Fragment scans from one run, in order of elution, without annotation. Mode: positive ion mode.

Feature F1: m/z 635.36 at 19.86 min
Mass  relative abundance
311.19  495
312.22  363
402.22  165
419.25  154
420.35  619
437.18  331
438.26  427
455.23  713
456.22  1000
474.30  225

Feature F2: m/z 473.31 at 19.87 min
Mass  relative abundance
219.30  97
237.17  110
311.22  1000
327.15  80
345.37  131
381.32  97
395.31  68
419.25  348
437.27  270
455.25  498

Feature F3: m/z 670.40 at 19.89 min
Mass  relative abundance
293.08  98
330.12  121
346.32  1000
510.27  233
510.89  251
591.24  881
591.89  504
635.26  85
636.51  132
654.94  226

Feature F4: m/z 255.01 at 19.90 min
Mass  relative abundance
87.86  1000
100.05  37
130.21  83
177.07  45
194.98  32
201.09  35
204.83  31
213.22  58
219.17  105
237.02  533

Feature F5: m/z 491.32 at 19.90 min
Mass  relative abundance
286.82  343
295.15  751
318.31  226
335.14  320
372.17  761
430.37  283
436.22  234
456.59  215
474.19  514
483.39  1000

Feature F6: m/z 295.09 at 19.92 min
Mass  relative abundance
200.99  1000
201.99  27
216.89  162
219.00  34
235.02  35
295.13  201

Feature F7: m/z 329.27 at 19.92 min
Mass  relative abundance
137.02  97
174.96  161
176.83  58
219.13  245
237.10  754
250.96  408
252.97  663
255.05  489
311.24  1000
329.32  100

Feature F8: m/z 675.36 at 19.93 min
Mass  relative abundance
203.12  13
347.17  15
349.26  26
365.24  35
513.31  237
513.86  69
514.39  1000
515.26  274
546.09  16
641.11  31

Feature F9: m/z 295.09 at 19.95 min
Mass  relative abundance
200.97  1000
202.01  371
216.93  194
218.10  73
219.04  35
220.08  11
235.02  31
236.00  14
295.13  147

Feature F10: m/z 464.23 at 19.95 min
Mass  relative abundance
294.98  452
299.97  417
337.08  452
346.03  1000
365.67  534
374.70  468
383.29  783
417.35  397
423.22  544
455.65  470

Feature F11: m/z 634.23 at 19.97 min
Mass  relative abundance
311.45  351
407.00  335
506.04  488
568.59  752
579.14  394
588.00  310
589.27  1000
598.20  339
616.56  496
617.18  384

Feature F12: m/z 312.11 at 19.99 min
Mass  relative abundance
194.03  117
223.97  110
225.30  83
252.09  61
271.04  191
282.24  130
293.33  62
294.04  137
295.11  116
312.25  1000

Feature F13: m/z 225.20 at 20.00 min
Mass  relative abundance
82.92  66
99.99  1000
143.14  78
178.04  96
179.04  262
181.21  66
183.79  181
205.03  67
207.07  270
225.12  343

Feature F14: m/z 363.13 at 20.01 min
Mass  relative abundance
208.83  26
269.89  25
295.10  1000
299.51  24
317.04  24
321.99  43
344.14  29
345.00  113
345.83  23
354.83  32

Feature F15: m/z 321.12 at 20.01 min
Mass  relative abundance
148.84  210
156.07  196
181.91  133
239.25  180
261.57  144
279.74  107
285.30  155
293.02  149
303.15  1000
305.06  213

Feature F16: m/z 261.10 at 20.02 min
Mass  relative abundance
179.08  161
180.14  152
187.08  319
201.14  217
215.31  330
218.92  633
220.24  174
225.15  660
233.10  222
243.01  1000

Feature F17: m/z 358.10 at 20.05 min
Mass  relative abundance
147.21  132
163.33  68
276.32  111
286.60  86
287.53  106
311.16  167
316.27  111
317.00  1000
339.16  187
358.39  80

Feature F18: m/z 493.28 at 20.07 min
Mass  relative abundance
155.02  188
173.01  232
183.23  176
187.12  162
197.19  189
229.27  191
239.32  243
257.12  336
331.18  1000
475.33  426

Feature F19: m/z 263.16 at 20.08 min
Mass  relative abundance
110.87  135
119.05  156
129.10  182
176.94  152
199.08  323
203.03  142
217.07  506
219.18  122
227.15  310
245.09  1000

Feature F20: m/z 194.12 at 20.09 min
Mass  relative abundance
153.87  64
166.03  1000
167.06  502
178.97  197
180.07  100
194.12  189

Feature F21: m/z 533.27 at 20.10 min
Mass  relative abundance
202.93  482
259.12  700
371.05  1000
373.07  461
396.83  369
474.49  219
486.95  495
514.99  216
515.96  336
527.32  294

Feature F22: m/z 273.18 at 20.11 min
Mass  relative abundance
132.99  723
134.02  314
167.18  243
168.02  324
174.22  132
196.21  260
228.95  129
233.09  246
256.14  1000
257.17  290

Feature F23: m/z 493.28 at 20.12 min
Mass  relative abundance
173.24  349
212.13  369
239.36  442
240.06  662
258.35  457
266.34  780
331.25  524
332.31  759
440.24  1000
476.05  448

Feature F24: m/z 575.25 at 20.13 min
Mass  relative abundance
239.30  226
257.21  695
320.83  268
331.24  327
349.34  632
395.38  392
409.28  249
529.23  143
539.11  200
557.21  1000

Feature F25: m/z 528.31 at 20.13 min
Mass  relative abundance
258.12  230
276.26  64
285.12  98
350.20  182
358.01  54
367.24  41
453.78  44
482.74  54
494.25  1000
512.20  228

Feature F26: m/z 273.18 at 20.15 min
Mass  relative abundance
132.90  505
149.01  111
167.14  440
213.22  176
215.06  224
216.98  115
227.96  996
231.09  158
255.21  1000
273.17  281

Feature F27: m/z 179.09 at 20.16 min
Mass  relative abundance
106.93  25
134.03  162
135.00  16
150.98  1000
160.05  16
160.97  20
164.07  103
179.13  32

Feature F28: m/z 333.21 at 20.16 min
Mass  relative abundance
148.99  649
150.21  483
190.13  90
197.06  94
216.94  96
256.27  1000
274.16  253
313.65  139
316.28  509
317.27  151

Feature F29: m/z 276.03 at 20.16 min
Mass  relative abundance
133.01  346
161.32  245
177.12  177
193.93  366
197.94  156
234.99  1000
248.32  187
257.19  230
258.26  259
263.73  188

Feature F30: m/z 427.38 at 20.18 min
Mass  relative abundance
128.99  375
141.12  67
251.45  78
259.14  81
269.05  1000
286.32  69
287.05  206
315.08  166
347.14  64
404.41  63

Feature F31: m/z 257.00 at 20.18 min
Mass  relative abundance
89.97  157
198.09  355
212.09  325
213.03  344
214.35  386
228.89  177
236.08  208
238.13  551
239.10  1000
240.20  285

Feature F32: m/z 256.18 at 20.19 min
Mass  relative abundance
87.87  403
197.24  535
198.09  849
211.16  577
212.11  895
213.12  1000
214.14  443
214.97  419
238.10  610
256.16  451

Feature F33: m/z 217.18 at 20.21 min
Mass  relative abundance
156.52  305
157.04  1000
170.86  555
173.18  303
175.00  620
175.93  895
185.06  652
189.30  349
199.04  850
217.07  720

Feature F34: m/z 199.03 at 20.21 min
Mass  relative abundance
68.90  303
80.96  284
82.97  582
94.90  289
96.98  744
106.94  337
111.00  255
121.09  295
158.07  418
199.11  1000

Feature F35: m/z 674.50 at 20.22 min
Mass  relative abundance
233.00  49
367.40  43
464.82  38
513.36  1000
513.86  61
559.33  61
614.53  66
627.51  53
657.17  149
657.73  87

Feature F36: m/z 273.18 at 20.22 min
Mass  relative abundance
119.09  157
134.97  152
172.92  477
175.21  156
190.95  198
205.29  140
215.18  465
217.16  197
239.04  600
257.14  1000

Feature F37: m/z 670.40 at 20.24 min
Mass  relative abundance
311.17  408
329.15  1000
473.45  124
489.73  139
490.85  347
558.20  50
635.27  125
636.37  75
652.14  195
652.67  172

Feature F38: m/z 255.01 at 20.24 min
Mass  relative abundance
87.91  1000
130.13  130
134.94  120
171.10  143
195.07  109
197.26  255
211.21  383
212.14  106
213.12  264
237.18  282

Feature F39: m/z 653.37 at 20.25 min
Mass  relative abundance
467.52  134
490.73  542
584.86  151
585.37  252
592.91  375
607.00  249
613.89  459
616.43  446
626.41  389
634.83  1000

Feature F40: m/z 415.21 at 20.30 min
Mass  relative abundance
118.96  1000
126.93  81
132.96  184
151.02  43
246.97  64
251.20  47
277.03  164
279.08  56
295.09  376
397.16  99

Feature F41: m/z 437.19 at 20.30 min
Mass  relative abundance
243.02  56
259.20  62
303.13  1000
304.10  104
377.26  43
391.11  211
392.07  48
407.36  64
419.20  42
437.32  90

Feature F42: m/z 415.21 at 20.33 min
Mass  relative abundance
119.00  1000
119.95  277
126.89  132
132.98  211
134.03  92
277.02  158
278.06  99
278.98  89
295.07  378
296.07  213

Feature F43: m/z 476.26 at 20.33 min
Mass  relative abundance
255.93  84
341.06  120
373.32  86
415.20  801
418.58  212
432.00  1000
434.67  170
441.21  121
457.63  732
458.22  805

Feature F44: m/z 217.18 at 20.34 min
Mass  relative abundance
111.88  247
129.91  194
145.23  256
171.97  166
176.94  870
186.18  450
190.09  473
197.63  342
200.01  1000
201.04  168

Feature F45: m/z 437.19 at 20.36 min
Mass  relative abundance
229.11  17
243.05  28
259.09  26
303.12  1000
304.07  240
370.92  19
378.36  17
407.19  122
408.29  34
437.21  166

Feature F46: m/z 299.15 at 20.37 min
Mass  relative abundance
128.95  84
134.97  240
147.04  90
164.89  1000
173.09  40
203.03  33
239.20  29
263.18  91
280.27  25
281.09  205

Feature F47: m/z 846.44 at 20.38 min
Mass  relative abundance
396.32  856
416.25  121
417.29  291
432.12  868
438.29  449
714.32  935
779.96  197
794.79  375
802.12  237
812.63  1000

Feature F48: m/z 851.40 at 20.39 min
Mass  relative abundance
304.38  51
436.62  12
437.36  1000
438.29  730
488.35  29
609.83  25
767.15  25

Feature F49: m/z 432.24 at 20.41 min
Mass  relative abundance
232.99  16
300.15  344
300.66  56
367.21  1000
367.79  27
387.09  11
399.26  21
415.93  15
417.07  415
417.61  16

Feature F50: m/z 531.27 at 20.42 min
Mass  relative abundance
199.28  139
220.09  303
235.13  792
237.31  130
243.09  279
261.03  148
307.21  391
397.08  320
411.14  1000
513.71  126

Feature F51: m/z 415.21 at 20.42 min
Mass  relative abundance
118.94  1000
120.01  611
120.99  192
132.99  225
278.06  109
279.03  124
295.96  287
296.92  281
398.36  131
399.26  287

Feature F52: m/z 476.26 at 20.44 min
Mass  relative abundance
393.10  154
396.16  283
414.77  239
416.26  978
430.89  191
433.02  525
453.58  150
458.81  1000
468.12  183
468.80  209

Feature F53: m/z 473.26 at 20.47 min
Mass  relative abundance
233.28  495
310.36  836
413.13  608
415.40  399
417.42  506
427.06  441
430.66  633
442.98  651
450.03  478
461.85  1000

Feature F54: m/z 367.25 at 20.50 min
Mass  relative abundance
166.27  134
186.13  181
232.69  293
253.94  293
314.22  497
331.07  161
348.82  414
349.36  1000
355.79  312
367.52  376

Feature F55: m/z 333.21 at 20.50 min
Mass  relative abundance
135.26  133
196.88  123
219.09  124
241.16  102
291.99  165
297.06  91
297.66  145
315.24  1000
318.27  135
333.18  134

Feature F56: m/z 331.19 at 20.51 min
Mass  relative abundance
199.25  70
217.35  66
263.14  103
274.80  63
281.18  148
285.31  166
295.13  240
299.21  176
313.07  1000
331.36  160

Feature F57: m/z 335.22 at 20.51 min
Mass  relative abundance
149.13  121
187.12  180
205.03  253
210.98  125
233.19  127
261.34  140
281.08  262
288.94  253
299.35  379
317.16  1000

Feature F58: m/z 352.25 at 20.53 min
Mass  relative abundance
204.22  237
257.22  204
279.22  239
281.17  224
299.35  516
316.00  315
317.28  1000
334.19  885
335.13  758
352.27  886

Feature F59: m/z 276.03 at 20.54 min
Mass  relative abundance
147.02  176
159.31  130
191.17  113
196.20  150
206.74  106
215.02  111
234.84  1000
247.12  101
257.04  308
276.12  230

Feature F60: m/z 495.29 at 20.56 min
Mass  relative abundance
175.10  287
185.21  335
223.11  349
241.15  634
289.19  342
333.19  1000
367.47  301
395.95  335
459.40  533
477.13  670

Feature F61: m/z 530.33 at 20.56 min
Mass  relative abundance
241.13  58
259.21  56
296.24  54
333.03  212
344.19  67
351.46  249
384.18  113
495.27  1000
512.52  316
513.15  61

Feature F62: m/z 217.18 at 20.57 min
Mass  relative abundance
155.03  183
157.02  208
161.17  242
173.21  261
175.11  351
175.97  574
185.02  529
189.32  243
199.08  880
216.99  1000

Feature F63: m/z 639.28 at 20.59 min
Mass  relative abundance
321.06  630
344.17  39
350.99  239
356.37  195
455.17  206
558.16  265
558.95  122
603.75  257
622.26  591
639.31  1000

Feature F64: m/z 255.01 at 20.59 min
Mass  relative abundance
87.88  1000
95.04  41
122.93  54
129.93  103
199.05  69
205.07  87
209.14  63
211.14  119
237.10  486
255.10  75

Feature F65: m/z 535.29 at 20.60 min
Mass  relative abundance
184.92  192
235.18  235
259.07  634
355.27  334
373.25  428
413.40  173
479.70  641
490.22  509
507.50  222
535.21  1000

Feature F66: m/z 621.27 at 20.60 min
Mass  relative abundance
213.19  148
280.93  271
305.33  440
316.99  227
321.30  147
475.40  145
493.50  169
511.00  146
529.03  137
603.39  1000

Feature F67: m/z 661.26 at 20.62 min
Mass  relative abundance
321.03  51
339.03  323
344.30  21
345.23  18
507.27  1000
544.89  25
569.21  124
570.08  29
587.21  71
643.18  87

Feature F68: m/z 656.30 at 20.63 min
Mass  relative abundance
369.10  881
511.49  332
525.12  304
543.20  199
551.13  744
560.40  315
577.24  223
589.75  324
612.19  1000
638.01  445

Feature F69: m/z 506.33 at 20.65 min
Mass  relative abundance
157.13  74
217.42  47
235.34  132
309.13  88
327.04  533
327.70  89
389.93  55
437.95  56
471.24  1000
488.84  385

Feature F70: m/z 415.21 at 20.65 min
Mass  relative abundance
119.11  1000
151.18  104
246.97  96
277.07  141
278.97  123
295.10  680
377.32  117
397.34  216
406.62  96
415.32  132

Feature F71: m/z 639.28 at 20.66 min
Mass  relative abundance
213.17  355
328.49  945
409.42  248
434.28  790
527.06  281
549.23  300
554.41  234
560.34  243
623.02  1000
623.59  405

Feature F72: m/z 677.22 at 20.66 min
Mass  relative abundance
274.96  562
287.07  816
293.04  290
355.05  226
429.37  98
447.16  111
515.14  185
523.27  1000
585.09  801
659.07  130

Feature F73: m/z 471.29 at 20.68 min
Mass  relative abundance
235.02  140
277.20  119
307.46  133
309.22  1000
325.16  162
343.28  206
379.32  177
417.26  198
435.33  279
453.16  557

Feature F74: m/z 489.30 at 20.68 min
Mass  relative abundance
370.64  222
375.03  211
420.78  237
425.32  251
429.21  988
453.31  890
454.09  961
471.19  1000
472.63  310
489.34  425

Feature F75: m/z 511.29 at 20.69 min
Mass  relative abundance
285.20  83
349.34  141
365.27  504
397.57  73
429.27  1000
432.97  134
464.89  104
493.54  146
502.84  210
511.40  90

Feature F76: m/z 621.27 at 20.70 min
Mass  relative abundance
251.93  485
280.99  367
305.03  892
306.32  713
317.39  922
330.16  467
475.13  408
603.47  446
604.83  448
621.33  1000

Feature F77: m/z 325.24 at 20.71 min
Mass  relative abundance
113.00  24
155.06  892
197.20  98
223.26  194
233.11  29
251.19  346
268.08  221
269.14  1000
307.23  158
325.28  74

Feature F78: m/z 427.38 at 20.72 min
Mass  relative abundance
129.01  206
148.78  80
251.27  74
268.92  1000
286.95  344
288.09  64
301.16  214
381.16  377
403.06  52
409.16  162

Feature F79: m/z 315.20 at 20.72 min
Mass  relative abundance
129.09  91
159.06  82
185.06  484
193.23  78
201.04  303
240.90  86
255.12  141
279.14  255
297.07  1000
315.26  122

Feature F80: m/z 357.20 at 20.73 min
Mass  relative abundance
213.16  122
221.09  97
259.11  96
276.32  108
297.22  163
310.91  180
311.95  241
315.63  258
339.27  1000
357.36  260

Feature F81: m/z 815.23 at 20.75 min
Mass  relative abundance
444.50  206
592.86  467
661.00  157
758.82  1000
761.20  943
796.54  656
815.25  183

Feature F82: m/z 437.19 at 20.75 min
Mass  relative abundance
254.64  148
279.10  323
303.08  1000
356.05  183
390.86  522
391.40  183
392.24  531
400.89  403
418.47  220
419.30  263

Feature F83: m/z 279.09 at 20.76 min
Mass  relative abundance
189.04  320
200.94  1000
202.04  986
206.10  291
220.11  251
250.94  271
252.14  577
262.23  453
263.11  241
279.06  441

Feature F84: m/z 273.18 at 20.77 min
Mass  relative abundance
133.02  327
159.01  88
167.19  185
194.99  83
213.22  274
215.08  101
227.06  247
227.98  1000
231.12  201
255.15  750

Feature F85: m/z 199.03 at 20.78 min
Mass  relative abundance
68.88  183
80.89  215
83.00  458
94.93  204
96.97  375
107.01  287
110.97  170
121.10  197
157.91  297
199.09  1000

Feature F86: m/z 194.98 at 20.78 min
Mass  relative abundance
88.99  48
132.95  48
135.04  256
153.05  87
153.89  1000
166.06  953
167.05  161
176.96  160
178.97  198
195.16  171

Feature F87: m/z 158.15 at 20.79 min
Mass  relative abundance
75.98  32
101.97  558
106.99  32
115.96  30
116.93  166
125.89  25
130.28  18
137.26  60
139.82  25
158.09  1000

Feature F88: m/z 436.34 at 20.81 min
Mass  relative abundance
172.99  43
303.06  225
318.57  98
364.99  59
372.63  78
390.20  115
391.06  1000
394.87  84
418.14  135
422.29  95

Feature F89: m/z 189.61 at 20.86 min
Mass  relative abundance
143.21  41
147.02  66
147.85  134
148.86  89
157.04  72
160.95  44
168.98  1000
171.07  104
177.47  186
178.05  87

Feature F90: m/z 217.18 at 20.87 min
Mass  relative abundance
111.07  137
112.10  111
135.99  58
157.87  35
173.58  96
176.14  151
176.92  358
189.15  65
200.08  1000
200.82  84

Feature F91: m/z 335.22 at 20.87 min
Mass  relative abundance
149.13  109
161.09  67
180.83  77
205.16  91
263.20  90
275.11  131
299.13  547
307.33  61
317.11  1000
335.27  134

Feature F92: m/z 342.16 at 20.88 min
Mass  relative abundance
142.90  57
203.35  46
215.92  52
248.19  101
281.40  78
295.32  50
297.13  126
301.18  641
324.04  151
342.45  1000

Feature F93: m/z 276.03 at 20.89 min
Mass  relative abundance
170.12  639
195.17  711
229.21  435
234.98  1000
239.20  638
257.28  498
258.12  418
259.03  420
267.35  711
276.28  433

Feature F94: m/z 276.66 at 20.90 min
Mass  relative abundance
169.96  242
195.28  222
232.02  239
234.95  1000
240.20  198
258.01  252
258.54  231
259.07  258
267.26  503
268.20  236

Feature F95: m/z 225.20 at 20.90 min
Mass  relative abundance
99.92  1000
149.11  171
165.89  132
178.09  110
178.82  118
183.03  143
183.80  412
207.01  414
212.87  156
225.29  198

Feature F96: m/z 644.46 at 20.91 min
Mass  relative abundance
217.30  152
287.20  292
329.79  270
348.54  369
414.67  47
581.09  231
585.17  59
598.66  715
607.96  170
627.34  1000

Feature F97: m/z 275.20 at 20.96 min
Mass  relative abundance
172.99  234
175.01  202
189.11  174
201.25  161
210.99  164
213.26  171
215.22  225
229.08  437
239.20  1000
257.09  902

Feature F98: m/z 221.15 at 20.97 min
Mass  relative abundance
133.03  158
161.10  1000
165.21  107
175.08  108
179.20  217
185.12  101
193.01  79
199.95  119
203.06  365
221.13  242

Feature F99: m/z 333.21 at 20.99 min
Mass  relative abundance
179.16  127
197.12  184
255.15  123
269.20  141
297.11  204
301.23  145
315.33  1000
316.12  205
332.85  141
333.50  233

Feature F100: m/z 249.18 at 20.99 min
Mass  relative abundance
163.13  150
175.02  1000
189.24  83
192.92  546
203.04  153
213.12  112
231.29  348
233.62  102
234.23  85
249.02  264

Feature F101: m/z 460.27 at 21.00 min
Mass  relative abundance
171.15  195
378.40  226
397.19  405
399.50  253
415.11  1000
423.50  148
424.86  372
442.30  215
443.31  138
460.24  158

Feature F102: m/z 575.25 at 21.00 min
Mass  relative abundance
257.20  202
319.01  707
319.94  500
320.95  439
322.01  239
395.40  164
461.01  228
502.65  150
538.22  194
557.23  1000

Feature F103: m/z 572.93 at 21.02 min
Mass  relative abundance
249.33  74
316.94  412
317.98  161
318.92  1000
367.38  80
421.20  47
514.58  59
537.28  58
549.98  153
554.77  52

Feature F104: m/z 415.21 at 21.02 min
Mass  relative abundance
119.03  1000
186.07  173
272.92  108
294.89  132
354.50  156
357.05  209
357.59  139
359.36  223
369.35  234
397.36  332

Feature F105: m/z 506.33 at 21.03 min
Mass  relative abundance
327.09  911
369.15  312
379.31  285
401.10  1000
404.94  580
421.56  382
424.56  485
460.14  768
488.89  435
497.12  284

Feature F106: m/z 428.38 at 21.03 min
Mass  relative abundance
257.92  420
270.13  1000
287.32  427
287.99  471
339.41  349
369.15  366
386.70  460
392.77  381
410.33  965
411.25  816

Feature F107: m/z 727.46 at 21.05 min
Mass  relative abundance
231.15  187
285.34  211
347.25  265
385.30  189
452.75  231
560.88  611
635.43  872
658.37  196
685.73  480
727.19  1000

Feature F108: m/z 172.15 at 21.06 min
Mass  relative abundance
89.10  177
90.02  168
116.10  234
125.89  110
130.11  270
130.74  81
151.42  156
154.15  70
160.42  48
172.07  1000

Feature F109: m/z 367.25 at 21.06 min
Mass  relative abundance
123.16  42
233.26  72
284.19  120
307.31  84
317.23  46
326.06  92
335.04  130
349.20  1000
350.27  71
367.35  220

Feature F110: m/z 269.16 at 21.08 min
Mass  relative abundance
107.00  1000
155.03  74
168.93  52
213.14  225
215.00  70
223.12  116
226.98  49
227.88  65
251.12  401
252.14  52

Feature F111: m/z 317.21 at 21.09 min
Mass  relative abundance
187.08  113
199.16  91
229.22  94
237.00  98
253.12  99
271.08  94
276.02  185
280.18  74
281.08  192
299.15  1000

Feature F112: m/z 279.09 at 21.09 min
Mass  relative abundance
201.06  744
202.03  1000
203.17  195
205.96  164
211.16  196
219.97  327
223.34  226
238.72  181
262.09  492
279.11  162

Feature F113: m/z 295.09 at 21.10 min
Mass  relative abundance
200.95  1000
211.45  79
213.20  81
216.98  183
221.14  232
235.20  165
251.12  87
253.94  296
277.12  721
295.22  598

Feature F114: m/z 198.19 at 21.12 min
Mass  relative abundance
83.00  156
85.94  111
87.06  136
97.05  160
111.01  227
122.05  134
129.11  114
157.94  1000
178.33  190
181.02  618

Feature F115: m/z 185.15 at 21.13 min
Mass  relative abundance
124.99  44
129.13  58
140.98  112
142.93  62
143.92  324
149.16  90
157.12  50
164.48  89
167.11  1000
175.40  46

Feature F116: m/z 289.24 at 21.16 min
Mass  relative abundance
154.68  244
173.07  199
198.96  742
211.18  221
217.11  880
225.16  220
229.22  257
242.75  238
271.03  1000
288.98  205

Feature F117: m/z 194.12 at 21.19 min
Mass  relative abundance
57.98  66
99.87  33
134.99  401
152.07  76
152.92  1000
166.02  840
175.98  50
177.24  35
179.11  85
194.06  417

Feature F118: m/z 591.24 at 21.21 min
Mass  relative abundance
320.44  621
365.18  244
421.22  182
497.97  248
499.35  164
547.24  213
555.16  288
561.33  201
573.08  1000
573.61  135

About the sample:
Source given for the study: sea water
Acquired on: TSQ Vantage (Thermo Scientific)
Sample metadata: setting: coastal bay, surface water; method: reverse phase LC, TSQ Vantage SRM, ESI; material: surface seawater
Study: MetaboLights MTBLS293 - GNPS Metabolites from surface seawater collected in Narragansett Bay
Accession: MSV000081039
